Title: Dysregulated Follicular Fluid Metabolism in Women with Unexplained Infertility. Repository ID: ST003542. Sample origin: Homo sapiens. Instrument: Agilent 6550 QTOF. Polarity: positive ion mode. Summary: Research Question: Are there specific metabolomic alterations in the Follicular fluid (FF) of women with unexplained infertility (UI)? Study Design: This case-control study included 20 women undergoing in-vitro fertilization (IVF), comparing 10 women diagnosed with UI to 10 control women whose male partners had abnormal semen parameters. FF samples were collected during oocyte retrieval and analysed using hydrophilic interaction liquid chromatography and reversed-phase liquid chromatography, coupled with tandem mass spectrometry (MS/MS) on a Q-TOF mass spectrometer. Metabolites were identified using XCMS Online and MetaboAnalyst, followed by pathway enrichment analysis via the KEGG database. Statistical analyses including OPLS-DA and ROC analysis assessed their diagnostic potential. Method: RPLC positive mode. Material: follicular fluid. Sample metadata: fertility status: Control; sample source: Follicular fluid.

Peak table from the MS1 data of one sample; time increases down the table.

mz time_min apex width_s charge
554.4547 14.14 2.2e3 243 -
928.5244 14.14 1.7e3 137 -
237.1072 14.14 1.5e3 22 -
639.2833 14.14 1.4e3 41 -
607.2522 14.20 7.1e3 274 -
840.5078 14.20 4.2e3 246 -
174.1253 14.20 1.9e3 209 -
430.4002 14.20 1.8e3 206 -
689.5502 14.20 1.3e3 155 -
290.2647 14.26 2.5e3 266 -
344.2033 14.26 1.7e3 117 -
331.2132 14.32 1.4e4 260 -
862.5011 14.32 4.1e3 251 -
896.4600 14.32 2.1e3 221 -
297.2117 14.40 8.3e3 264 -
898.4643 14.40 2.0e3 218 -
731.5345 14.40 2.0e3 164 -
274.2128 14.40 1.9e3 203 -
406.2380 14.40 1.4e3 45 -
600.5111 14.40 1.4e3 34 -
850.4645 14.40 1.3e3 39 -
299.2042 14.44 2.2e3 131 -
507.3312 14.44 1.5e3 26 -
112.0458 14.44 1.4e3 26 -
710.5090 14.51 2.9e3 269 -
210.1316 14.51 2.5e3 221 -
886.5034 14.51 2.1e3 238 -
328.2082 14.57 2.8e3 35 -
817.5819 14.57 1.6e3 86 -
421.2588 14.57 1.6e3 34 -
279.2022 14.57 1.5e3 52 -
532.3847 14.64 1.6e3 28 -
815.6244 14.71 6.6e3 160 1
830.5568 14.71 6.2e3 246 -
773.6200 14.71 3.0e3 82 -
576.2726 14.71 2.0e3 231 -
242.2806 14.71 1.7e3 195 -
485.3522 14.71 1.4e3 35 -
308.2031 14.78 2.0e3 202 -
925.4996 14.78 1.7e3 180 -
278.1927 14.78 1.7e3 53 -
545.4529 14.78 1.5e3 31 -
676.4490 14.78 1.3e3 117 -
584.5918 14.83 4.8e3 253 -
202.1770 14.83 2.0e3 153 -
424.3428 14.83 1.7e3 88 -
554.5537 14.83 1.5e3 88 -
692.4126 14.83 1.4e3 123 -
931.5051 14.83 1.3e3 60 -
114.0894 14.91 1.7e3 102 -
135.0781 14.91 1.6e3 27 -
598.4803 14.91 1.5e3 120 -
927.5162 14.91 1.4e3 61 -
297.1920 14.96 9.2e3 253 -
422.3780 14.96 3.7e3 273 -
142.9458 14.96 1.8e3 183 -
901.4991 14.96 1.7e3 186 -
115.0525 14.96 1.7e3 61 -
920.4637 14.96 1.3e3 61 -
327.2020 15.01 6.0e3 258 -
829.5449 15.01 4.1e3 246 -
924.4923 15.01 2.7e3 223 -
948.4906 15.01 1.5e3 136 -
844.6116 15.01 1.3e3 69 -
868.5343 15.09 2.0e3 246 -
559.2873 15.09 1.6e3 167 -
909.5234 15.09 1.5e3 58 -
891.5301 15.09 1.5e3 77 -
497.4178 15.09 1.5e3 45 -
862.6190 15.09 1.4e3 103 -
672.5189 15.09 1.4e3 42 -
541.4420 15.09 1.2e3 38 -
408.3627 15.16 3.0e3 268 -
734.4023 15.16 2.4e3 230 -
841.5107 15.16 2.1e3 227 -
634.4443 15.16 1.2e3 38 -
612.6228 15.20 4.8e3 256 -
866.5283 15.20 4.1e3 246 -
376.2283 15.20 2.6e3 234 -
584.4659 15.20 2.4e3 266 -
902.5059 15.20 1.7e3 198 -
233.1122 15.20 1.5e3 53 -
774.5948 15.27 3.4e3 157 -
860.6034 15.27 1.8e3 162 -
278.1930 15.27 1.7e3 59 -
923.4842 15.27 1.6e3 97 -
833.5768 15.35 8.7e3 244 -
326.2181 15.35 2.2e3 208 -
823.4598 15.35 1.7e3 131 -
764.5914 15.35 1.7e3 141 -
299.3015 15.35 1.6e3 144 -
466.3742 15.35 1.5e3 34 -
233.1501 15.35 1.4e3 49 -
893.6116 15.35 1.3e3 80 -
570.3452 15.35 1.3e3 22 -
281.2909 15.40 4.9e3 269 -
831.5609 15.40 3.3e3 258 -
392.3675 15.40 1.9e3 195 -
716.5426 15.40 1.7e3 191 -
900.4927 15.47 2.5e3 237 -
107.0473 15.47 1.3e3 22 -
298.1986 15.54 6.4e3 261 -
312.2313 15.54 3.5e3 267 -
648.3871 15.54 2.9e3 263 -
842.5148 15.54 1.9e3 221 -
658.5037 15.54 1.9e3 220 -
927.5157 15.54 1.8e3 62 -
558.2838 15.59 4.5e3 266 -
139.9857 15.59 4.1e3 210 -
309.3215 15.59 2.1e3 207 -
899.4802 15.59 1.9e3 165 -
721.5829 15.59 1.3e3 61 -
530.3412 15.65 2.4e3 263 -
524.4444 15.65 2.1e3 234 -
313.1866 15.65 2.0e3 208 -
775.5937 15.65 1.7e3 119 -
532.3795 15.65 1.6e3 63 -
754.5304 15.72 2.3e3 201 -
781.6069 15.72 2.1e3 78 -
158.0939 15.72 1.9e3 132 -
805.6057 15.72 1.4e3 77 -
421.2584 15.72 1.4e3 111 -
485.3529 15.72 1.4e3 48 -
757.5477 15.77 5.8e3 224 -
773.5790 15.77 3.4e3 217 -
791.6139 15.77 1.6e3 130 -
193.1553 15.77 1.5e3 44 -
223.1352 15.77 1.5e3 59 -
466.4030 15.85 3.7e3 269 -
736.5658 15.85 2.4e3 192 -
279.2019 15.85 1.5e3 32 -
672.5189 15.85 1.3e3 55 -
989.4621 15.85 1.3e3 55 -
449.3019 15.85 1.3e3 43 -
570.3454 15.85 1.3e3 36 -
628.4910 15.92 1.7e3 227 -
141.9806 15.92 1.5e3 100 -
508.3679 15.92 1.4e3 36 -
426.3503 15.92 1.3e3 32 -
995.4883 15.92 1.1e3 28 -
756.5446 15.97 1.3e4 224 -
596.5984 15.97 1.2e4 277 1
732.5442 15.97 7.9e3 230 1
510.4291 15.97 3.3e3 269 -
291.1621 15.97 2.1e3 96 -
450.3517 15.97 1.7e3 210 -
499.3414 15.97 1.4e3 77 -
127.0979 16.04 1.1e4 194 -
164.9273 16.04 9.3e3 186 -
420.2536 16.04 5.4e3 268 -
328.2256 16.04 4.6e3 253 -
332.2151 16.04 4.3e3 260 -
773.6391 16.04 3.8e3 80 -
452.3880 16.04 3.1e3 286 -
706.4278 16.04 1.8e3 192 -
137.0940 16.04 1.7e3 206 -
554.5540 16.04 1.5e3 44 -
124.0749 16.04 1.4e3 72 -
564.3678 16.04 1.4e3 35 -
595.5953 16.04 1.4e3 51 -
431.3798 16.04 1.3e3 43 -
568.4665 16.04 1.3e3 55 -
157.0005 16.04 1.2e3 44 -
284.2024 16.12 4.2e3 230 -
129.0950 16.12 3.7e3 188 -
289.1649 16.12 2.1e3 104 -
182.1872 16.12 1.7e3 130 -
545.4532 16.12 1.5e3 71 -
424.3359 16.12 1.4e3 42 -
727.5610 16.12 1.3e3 63 -
620.3556 16.12 1.2e3 38 -
822.4559 16.18 3.5e3 253 -
570.4503 16.18 2.8e3 281 -
480.4194 16.18 2.4e3 269 -
652.6621 16.18 1.9e3 161 -
733.6043 16.18 1.4e3 23 -
694.4865 16.18 1.3e3 33 -
534.2926 16.18 1.3e3 51 -
434.2690 16.24 1.3e4 260 1
638.6474 16.24 1.0e4 253 1
624.6312 16.24 9.3e3 227 1
492.3103 16.24 7.4e3 259 1
540.4378 16.24 3.4e3 291 -
704.3219 16.24 2.2e3 173 -
179.1400 16.24 1.6e3 158 -
547.3957 16.24 1.3e3 16 -
593.5902 16.32 1.2e4 276 -
108.0792 16.32 1.1e4 223 -
478.2951 16.32 3.1e3 253 -
722.5139 16.32 2.7e3 262 1
372.2518 16.32 2.4e3 257 -
329.1533 16.32 2.0e3 185 -
186.0623 16.32 1.8e3 51 -
487.3562 16.32 1.6e3 23 -
127.0218 16.38 4.6e3 192 -
149.0937 16.38 2.8e3 227 -
305.1531 16.38 2.1e3 220 -
556.4352 16.38 2.1e3 266 -
258.0145 16.38 2.0e3 40 -
128.0195 16.38 1.8e3 16 -
353.1526 16.38 1.6e3 60 -
497.4175 16.38 1.3e3 32 -
678.4693 16.38 1.2e3 58 -
249.1809 16.45 5.9e3 244 -
261.1275 16.45 3.6e3 128 -
526.4244 16.45 3.5e3 289 -
242.1254 16.45 3.2e3 250 -
199.9741 16.45 3.2e3 97 -
217.1018 16.45 3.0e3 244 -
512.4096 16.45 2.5e3 276 -
257.1860 16.45 2.3e3 66 -
443.3290 16.45 2.2e3 227 -
151.1094 16.45 2.1e3 256 -
397.1796 16.45 1.7e3 170 -
590.4216 16.45 1.7e3 129 -
370.3507 16.45 1.6e3 17 -
429.3117 16.45 1.6e3 32 -
285.1269 16.45 1.5e3 63 -
634.4451 16.45 1.4e3 41 -
116.1053 16.51 6.9e3 24 -
239.1454 16.51 3.3e3 253 -
128.1048 16.51 3.2e3 214 -
482.3985 16.51 3.2e3 286 -
448.2991 16.51 3.1e3 245 -
509.4970 16.51 3.1e3 263 -
240.1769 16.51 2.2e3 206 -
176.0312 16.51 2.2e3 22 -
485.3526 16.51 2.1e3 57 -
832.4820 16.51 2.0e3 40 -
680.6253 16.51 1.6e3 20 -
251.1239 16.60 9.8e3 232 -
583.2476 16.60 8.7e3 263 -
235.1292 16.60 6.3e3 268 -
663.4456 16.60 6.2e3 291 1
429.3987 16.60 6.1e3 266 -
194.9696 16.60 4.9e3 31 -
690.3066 16.60 4.4e3 85 1
384.3416 16.60 4.3e3 263 -
179.0685 16.60 3.9e3 245 -
544.4498 16.60 3.8e3 272 -
165.0880 16.60 3.3e3 60 -
327.2959 16.60 3.0e3 274 -
195.1202 16.60 2.8e3 252 -
344.2053 16.60 2.7e3 72 -
646.3505 16.60 2.5e3 127 -
516.4188 16.60 2.5e3 269 -
237.1449 16.60 2.5e3 226 -
438.3715 16.60 2.4e3 259 -
572.4801 16.60 2.4e3 266 -
195.0986 16.60 2.3e3 69 -
278.1937 16.60 2.1e3 28 -
366.3680 16.60 2.0e3 32 -
292.2078 16.60 2.0e3 177 -
233.1501 16.60 1.9e3 35 -
115.0526 16.60 1.8e3 52 -
392.2229 16.60 1.7e3 26 -
283.1718 16.60 1.7e3 200 -
355.3277 16.60 1.6e3 64 -
332.2755 16.60 1.6e3 198 -
411.1942 16.60 1.6e3 60 -
271.1371 16.60 1.5e3 45 -
102.0901 16.60 1.5e3 71 -
309.2383 16.60 1.5e3 29 -
856.4807 16.60 1.3e3 28 -
311.1807 16.65 1.2e4 40 1
356.2382 16.65 1.1e4 99 1
419.3099 16.65 1.1e4 252 1
391.2788 16.65 8.6e3 272 1
310.3064 16.65 6.1e3 277 1
358.3265 16.65 5.1e3 28 -
324.2120 16.65 4.9e3 284 -
149.0210 16.65 4.6e3 43 -
209.1142 16.65 4.6e3 48 -
167.0682 16.65 4.2e3 28 -
279.1551 16.65 3.6e3 281 -
256.2596 16.65 3.4e3 33 -
321.3106 16.65 3.3e3 31 -
284.2903 16.65 3.2e3 45 -
296.1816 16.65 3.2e3 35 -
209.1501 16.65 3.2e3 43 -
583.3695 16.65 2.9e3 25 -
406.2381 16.65 2.8e3 40 -
135.0782 16.65 2.7e3 53 -
193.1195 16.65 2.7e3 69 -
223.1297 16.65 2.6e3 49 -
336.3206 16.65 2.5e3 123 -
369.3772 16.65 2.5e3 51 -
114.0894 16.65 2.5e3 48 -
253.0108 16.65 2.4e3 59 -
237.1076 16.65 2.4e3 81 -
312.3210 16.65 2.3e3 26 -
255.1177 16.65 2.2e3 103 -
179.1034 16.65 2.2e3 66 -
381.2018 16.65 2.1e3 23 -
384.7671 16.65 2.1e3 35 -
105.0681 16.65 2.1e3 73 -
229.1397 16.65 2.0e3 35 -
233.1119 16.65 2.0e3 76 -
470.2325 16.65 1.9e3 32 -
848.4598 16.65 1.9e3 43 -
400.2779 16.65 1.8e3 20 -
136.9289 16.65 1.8e3 43 -
374.3214 16.65 1.8e3 35 -
108.0554 16.65 1.8e3 61 -
295.2590 16.65 1.6e3 20 -
205.1192 16.65 1.6e3 35 -
834.4897 16.65 1.6e3 31 -
441.2918 16.65 1.5e3 48 -
850.4635 16.65 1.5e3 64 -
876.4808 16.65 1.4e3 24 -
394.3461 16.65 1.2e3 20 -
506.3297 16.71 7.2e3 183 -
419.2298 16.71 6.8e3 15 -
772.5779 16.71 5.2e3 17 -
534.3636 16.71 4.9e3 10 -
362.2277 16.71 3.8e3 40 -
627.5260 16.71 3.3e3 15 -
235.1655 16.71 2.9e3 43 -
364.3375 16.71 2.7e3 144 -
538.3335 16.71 2.4e3 80 -
390.2594 16.71 2.2e3 36 -
293.1704 16.71 1.9e3 35 -
316.2364 16.71 1.8e3 19 -
219.1707 16.71 1.6e3 36 -
456.3404 16.71 1.6e3 15 -
214.0824 16.71 1.1e3 27 -
729.5814 16.76 8.9e3 23 1
757.6120 16.76 7.7e3 20 -
725.5474 16.76 5.6e3 292 -
730.5301 16.76 4.0e3 28 -
689.5501 16.76 3.3e3 23 -
706.5286 16.76 1.9e3 17 -
964.4574 16.85 1.4e4 23 1
675.5349 16.85 9.8e3 23 1
992.4774 16.85 8.7e3 23 1
990.4632 16.85 8.4e3 23 1
988.4575 16.85 7.0e3 23 1
968.4638 16.85 6.9e3 23 1
112.9980 16.85 4.3e3 46 -
911.4588 16.85 4.1e3 20 -
883.4245 16.85 3.7e3 16 -
828.4294 16.85 3.6e3 16 -
909.4548 16.85 3.4e3 24 -
398.7570 16.85 2.2e3 20 -
830.4290 16.85 2.1e3 16 -
913.4600 16.85 2.0e3 16 -
594.4767 16.85 2.0e3 16 -
907.4333 16.85 1.9e3 17 -
673.5194 16.85 1.9e3 20 -
368.2742 16.85 1.7e3 24 -
510.3486 16.92 1.4e4 21 1
548.3618 16.92 1.2e4 21 1
508.3690 16.92 1.2e4 21 1
184.0705 16.92 1.0e4 28 -
613.2501 16.92 8.4e3 24 1
550.3755 16.92 6.7e3 20 -
510.3791 16.92 4.9e3 20 -
506.3522 16.92 4.7e3 16 1
572.3617 16.92 4.7e3 21 -
268.1492 16.92 3.8e3 40 -
590.4436 16.92 3.4e3 20 -
552.3941 16.92 3.3e3 17 -
502.3213 16.92 3.1e3 24 -
281.6591 16.92 2.8e3 16 -
189.9685 16.92 2.6e3 111 -
562.2530 16.92 2.5e3 16 -
536.3462 16.92 2.1e3 20 -
598.2833 16.92 2.1e3 16 -
538.3790 16.92 1.7e3 17 -
343.2903 16.92 1.4e3 16 -
342.2593 16.92 1.1e3 16 -
730.2554 16.98 1.4e4 21 1
478.3225 16.98 1.3e4 21 1
706.2259 16.98 1.2e4 16 1
728.2362 16.98 1.1e4 16 1
726.2307 16.98 1.0e4 16 1
267.6435 16.98 8.0e3 16 -
570.2556 16.98 7.0e3 21 -
482.3182 16.98 6.7e3 25 1
609.2214 16.98 6.6e3 12 -
534.2891 16.98 5.4e3 21 -
566.3148 16.98 5.4e3 21 1
576.2726 16.98 5.0e3 20 -
611.2323 16.98 4.7e3 16 1
279.6434 16.98 4.4e3 16 -
621.1973 16.98 4.1e3 16 -
690.2139 16.98 3.8e3 16 -
750.2299 16.98 3.8e3 16 -
734.2565 16.98 3.7e3 16 -
666.2557 16.98 3.7e3 16 -
688.2161 16.98 3.6e3 16 -
752.2309 16.98 3.4e3 16 -
580.2845 16.98 3.1e3 21 -
296.6637 16.98 2.7e3 20 -
504.3400 16.98 2.6e3 248 -
700.2316 16.98 2.6e3 16 -
540.3421 16.98 2.6e3 20 -
633.2209 16.98 2.3e3 16 -
508.3334 16.98 2.3e3 21 -
623.1955 16.98 2.3e3 16 -
